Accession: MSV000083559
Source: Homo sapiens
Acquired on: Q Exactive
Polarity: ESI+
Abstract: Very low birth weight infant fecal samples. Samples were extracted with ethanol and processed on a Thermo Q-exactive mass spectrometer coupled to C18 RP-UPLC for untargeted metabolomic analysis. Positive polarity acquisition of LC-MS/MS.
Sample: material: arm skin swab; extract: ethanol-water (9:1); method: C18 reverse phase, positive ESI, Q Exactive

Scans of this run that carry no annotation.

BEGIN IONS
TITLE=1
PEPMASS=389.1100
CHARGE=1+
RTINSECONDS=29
74.0967 2
97.0284 3
127.0390 3
140.0684 33
151.0393 3
163.0750 4
173.0123 14
191.0230 5
227.1400 4
271.0477 4
273.0645 3
329.0850 18
330.0869 3
389.1047 100
END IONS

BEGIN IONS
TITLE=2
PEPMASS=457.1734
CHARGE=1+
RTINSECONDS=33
140.0683 43
185.0429 2
241.1057 6
457.1709 100
END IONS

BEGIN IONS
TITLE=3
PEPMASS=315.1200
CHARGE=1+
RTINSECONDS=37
105.0336 16
149.0599 100
150.0632 10
END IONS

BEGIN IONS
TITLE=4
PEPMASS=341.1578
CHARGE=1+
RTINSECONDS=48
97.0287 4
117.0910 8
140.0686 32
241.1265 5
270.7278 5
291.1227 5
295.0845 6
341.1568 100
END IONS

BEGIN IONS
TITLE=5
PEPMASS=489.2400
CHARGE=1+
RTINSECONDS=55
140.0682 12
187.0278 35
199.0645 7
205.0387 30
217.0755 13
311.1162 38
312.1193 7
329.1270 100
330.1302 17
END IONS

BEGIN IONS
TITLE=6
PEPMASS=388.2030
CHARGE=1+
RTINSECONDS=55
140.0683 100
187.0277 10
205.0387 6
229.0389 7
229.0919 10
247.0484 11
327.1475 10
329.1273 9
END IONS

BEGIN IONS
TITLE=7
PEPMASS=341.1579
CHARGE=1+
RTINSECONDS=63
85.0282 3
94.9500 3
112.0505 4
137.0612 3
140.0686 15
181.0836 74
182.0872 52
183.0994 22
238.7721 3
272.0175 3
323.1494 6
341.1571 100
END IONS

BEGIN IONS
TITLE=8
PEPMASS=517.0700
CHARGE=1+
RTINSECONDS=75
79.0064 5
85.9326 5
127.1281 6
140.0679 6
167.0703 7
210.9693 11
264.9785 11
266.9929 9
277.1043 6
314.9933 7
325.0005 9
343.9980 100
345.0034 30
362.0115 9
END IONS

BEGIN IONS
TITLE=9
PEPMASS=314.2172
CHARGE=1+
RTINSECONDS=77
87.0442 10
105.0336 15
149.0599 100
219.1230 5
END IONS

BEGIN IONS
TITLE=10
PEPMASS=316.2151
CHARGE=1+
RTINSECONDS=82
87.0442 100
88.0477 4
89.0599 4
99.0443 4
105.0336 13
131.0704 7
149.0599 84
150.0633 11
159.0654 13
175.0967 23
176.0911 12
216.1235 47
217.1263 6
316.2118 50
END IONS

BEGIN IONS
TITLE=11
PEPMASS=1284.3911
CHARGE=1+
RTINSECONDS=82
123.0441 25
139.0391 51
165.0548 15
291.0860 100
292.0891 9
423.1298 6
END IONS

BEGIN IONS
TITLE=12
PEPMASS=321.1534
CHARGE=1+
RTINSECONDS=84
303.1410 100
304.1447 17
321.1526 64
END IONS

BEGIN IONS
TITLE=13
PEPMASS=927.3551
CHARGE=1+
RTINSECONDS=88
303.0899 7
321.1010 76
322.1031 11
339.1121 50
340.1165 6
363.1122 29
483.1539 100
484.1573 22
END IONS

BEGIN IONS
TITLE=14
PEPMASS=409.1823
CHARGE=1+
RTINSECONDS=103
123.0440 2
125.0593 1
137.0596 1
276.1438 2
391.1943 21
392.1976 4
409.1819 100
END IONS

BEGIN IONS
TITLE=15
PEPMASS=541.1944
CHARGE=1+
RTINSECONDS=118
85.0286 5
137.0599 5
151.0393 6
155.0706 5
179.0707 6
181.0498 100
182.0531 9
199.0603 6
219.1021 14
325.0919 5
329.0840 5
541.1893 26
END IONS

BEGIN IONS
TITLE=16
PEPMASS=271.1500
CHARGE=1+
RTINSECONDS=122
97.0649 100
99.0442 83
123.0805 66
127.0754 48
135.0806 60
149.0965 49
165.0701 54
183.0806 61
193.1227 68
211.0759 66
217.1227 49
219.1020 64
235.1333 59
237.1126 56
END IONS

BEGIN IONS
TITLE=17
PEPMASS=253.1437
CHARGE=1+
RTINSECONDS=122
95.0493 39
95.0857 34
99.0443 55
107.0857 38
109.0650 47
123.0805 36
125.0963 43
217.1227 40
220.1054 38
222.1860 39
231.0318 40
234.1194 61
235.1335 42
253.1414 100
END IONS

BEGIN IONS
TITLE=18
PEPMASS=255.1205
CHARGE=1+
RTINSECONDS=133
71.0495 11
85.0650 11
99.0441 14
107.0856 11
109.0649 16
125.0962 10
139.0755 11
149.0964 10
167.1184 18
219.1026 14
219.1379 14
237.1123 12
237.1474 12
255.1205 100
END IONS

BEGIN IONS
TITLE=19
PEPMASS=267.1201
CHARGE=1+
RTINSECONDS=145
93.0701 9
99.0442 14
101.0598 11
109.0649 9
121.1014 11
123.0805 9
171.1170 10
189.1276 10
191.1066 14
209.1175 13
231.1382 14
245.0472 14
249.1485 19
267.1204 100
END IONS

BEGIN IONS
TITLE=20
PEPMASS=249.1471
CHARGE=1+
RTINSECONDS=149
93.0699 5
99.0443 9
109.0650 9
119.0856 5
121.1013 5
123.0805 7
145.1014 9
161.0965 6
171.1172 7
173.0964 6
189.1273 7
191.1071 8
231.1382 9
249.1464 100
END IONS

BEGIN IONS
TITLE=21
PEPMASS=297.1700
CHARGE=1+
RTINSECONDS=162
71.0495 42
81.0701 29
93.0700 32
95.0856 30
107.0857 28
109.0649 53
111.0806 50
123.0806 69
127.1119 28
133.1013 24
153.0911 26
210.1209 25
263.1641 34
297.1672 100
END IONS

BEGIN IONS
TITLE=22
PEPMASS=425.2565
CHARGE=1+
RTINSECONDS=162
83.0493 12
95.0492 13
95.0857 18
99.0442 19
107.0857 17
109.0650 16
123.0806 16
125.0963 21
135.0806 12
149.0964 12
153.0914 16
271.0855 14
351.2149 14
425.2567 100
END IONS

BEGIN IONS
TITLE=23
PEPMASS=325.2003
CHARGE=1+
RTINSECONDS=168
81.0701 41
93.0700 40
95.0857 46
97.0649 43
99.0442 56
107.0857 37
109.0650 41
121.0650 45
123.0806 44
135.0806 33
137.0963 37
289.1797 65
307.1898 44
325.1987 100
END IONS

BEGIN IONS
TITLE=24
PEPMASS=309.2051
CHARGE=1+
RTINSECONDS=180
71.0495 39
81.0701 42
93.0700 32
95.0856 32
99.0442 100
107.0857 38
109.1013 41
123.0806 46
125.0963 46
127.1119 31
163.1119 27
273.1850 39
291.1952 81
309.2029 86
END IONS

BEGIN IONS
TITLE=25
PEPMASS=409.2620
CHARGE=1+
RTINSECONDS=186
71.0495 14
85.0650 15
93.0699 14
95.0856 16
99.0442 22
107.0857 20
109.0649 15
109.1013 16
123.0806 15
125.0962 26
137.0963 15
153.0912 16
229.0749 23
409.2572 100
END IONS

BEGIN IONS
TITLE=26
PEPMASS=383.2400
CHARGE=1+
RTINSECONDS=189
81.0701 83
93.0700 66
95.0856 60
99.0441 100
107.0856 64
109.0649 70
109.1013 51
125.0962 60
135.0805 52
193.1225 51
205.1226 84
223.1331 94
291.1953 80
349.2020 64
END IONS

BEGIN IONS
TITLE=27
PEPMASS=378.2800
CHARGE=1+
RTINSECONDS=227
105.0336 14
106.0369 7
149.0599 100
150.0633 76
151.0654 8
337.1046 46
338.1080 10
END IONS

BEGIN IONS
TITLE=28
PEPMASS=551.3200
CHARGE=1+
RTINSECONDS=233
67.0546 25
81.0701 36
83.0856 24
93.0699 28
95.0855 40
97.1014 37
99.0804 22
107.0858 32
109.1013 32
121.1012 23
123.0804 24
125.0963 48
140.0683 39
551.3127 100
END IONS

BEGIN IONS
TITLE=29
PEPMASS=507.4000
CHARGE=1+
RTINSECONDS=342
57.0704 6
78.9531 5
148.1764 5
161.0967 23
189.0912 26
223.1306 100
507.3964 24
END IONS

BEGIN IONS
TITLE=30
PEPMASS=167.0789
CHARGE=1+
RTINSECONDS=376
87.0441 18
124.0870 100
125.0712 8
125.0823 14
125.0905 7
150.0662 5
167.0798 26
END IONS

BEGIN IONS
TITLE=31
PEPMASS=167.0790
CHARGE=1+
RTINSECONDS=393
87.0442 38
124.0871 100
125.0712 10
125.0823 10
125.0907 7
167.0798 29
END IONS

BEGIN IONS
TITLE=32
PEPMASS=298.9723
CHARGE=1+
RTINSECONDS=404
89.0597 8
90.9767 24
135.0031 14
162.9979 100
184.8889 11
230.9851 4
END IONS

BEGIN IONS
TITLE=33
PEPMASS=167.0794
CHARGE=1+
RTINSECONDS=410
87.0442 54
124.0871 100
125.0711 10
125.0822 12
125.0907 9
167.0798 28
END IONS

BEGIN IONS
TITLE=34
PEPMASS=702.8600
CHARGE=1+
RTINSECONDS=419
89.0599 5
90.9767 46
158.9642 50
226.9519 100
362.9268 11
END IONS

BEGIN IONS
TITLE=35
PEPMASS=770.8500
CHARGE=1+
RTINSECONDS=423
59.0497 14
90.9768 43
158.9642 46
226.9518 100
362.9268 15
END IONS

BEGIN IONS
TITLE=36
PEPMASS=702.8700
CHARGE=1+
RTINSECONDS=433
90.9767 41
158.9643 59
226.9520 100
362.9273 11
END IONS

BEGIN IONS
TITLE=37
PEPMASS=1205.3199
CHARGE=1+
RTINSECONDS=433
73.0472 28
91.0574 100
149.0453 10
167.0559 60
225.0437 35
239.0951 61
240.0943 10
285.0100 13
299.0612 62
300.0625 29
301.0610 11
355.0705 25
359.0295 28
430.0942 9
END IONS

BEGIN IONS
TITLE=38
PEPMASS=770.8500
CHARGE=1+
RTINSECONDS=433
90.9768 51
158.9643 61
226.9519 100
362.9286 18
END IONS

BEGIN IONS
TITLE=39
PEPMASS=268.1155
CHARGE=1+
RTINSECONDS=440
73.0287 4
87.0442 43
90.9768 63
98.9842 7
101.0598 51
132.9872 4
158.9643 16
172.0970 68
173.1007 6
186.1127 100
187.1164 11
194.0795 4
208.0951 5
268.1155 21
END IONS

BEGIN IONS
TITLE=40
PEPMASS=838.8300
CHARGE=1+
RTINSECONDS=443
59.0498 12
90.9768 39
158.9644 50
226.9521 100
362.9265 17
430.9134 15
END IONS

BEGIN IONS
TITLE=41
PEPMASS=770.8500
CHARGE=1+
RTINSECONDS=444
90.9767 46
158.9643 51
226.9519 100
362.9288 14
430.9159 8
END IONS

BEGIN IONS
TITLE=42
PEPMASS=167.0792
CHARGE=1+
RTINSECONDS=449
87.0442 68
109.0763 4
124.0871 100
125.0712 9
125.0823 16
125.0906 8
167.0797 39
END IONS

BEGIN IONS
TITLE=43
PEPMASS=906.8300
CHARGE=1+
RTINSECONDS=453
80.0037 4
85.9520 4
90.9765 38
118.1317 5
158.9642 64
226.9522 100
271.9213 5
362.9263 22
430.9143 12
491.5709 5
509.0781 6
762.9302 6
END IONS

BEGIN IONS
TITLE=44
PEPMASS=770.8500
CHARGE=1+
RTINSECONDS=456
90.9767 51
158.9644 58
226.9520 100
227.9559 5
362.9276 19
END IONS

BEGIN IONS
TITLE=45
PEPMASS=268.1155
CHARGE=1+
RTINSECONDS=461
87.0443 44
90.9768 100
101.0599 50
158.9644 26
172.0972 58
173.1010 6
186.1128 78
187.1167 7
208.0949 5
268.1155 17
END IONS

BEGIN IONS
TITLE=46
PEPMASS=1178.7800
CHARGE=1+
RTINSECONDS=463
90.9768 28
158.9643 36
226.9519 100
362.9274 15
430.9131 11
END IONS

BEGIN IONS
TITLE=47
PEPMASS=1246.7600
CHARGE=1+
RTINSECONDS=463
90.9768 31
158.9643 38
226.9519 100
362.9265 20
430.9153 10
END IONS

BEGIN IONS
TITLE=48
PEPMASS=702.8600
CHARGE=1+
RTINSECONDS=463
90.9767 41
158.9643 49
226.9519 100
362.9271 16
END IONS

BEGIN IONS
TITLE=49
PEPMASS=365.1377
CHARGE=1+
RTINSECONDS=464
80.9481 28
82.9450 7
90.9768 32
158.9644 5
243.0995 4
250.8615 2
304.8195 2
332.8170 2
365.1367 100
END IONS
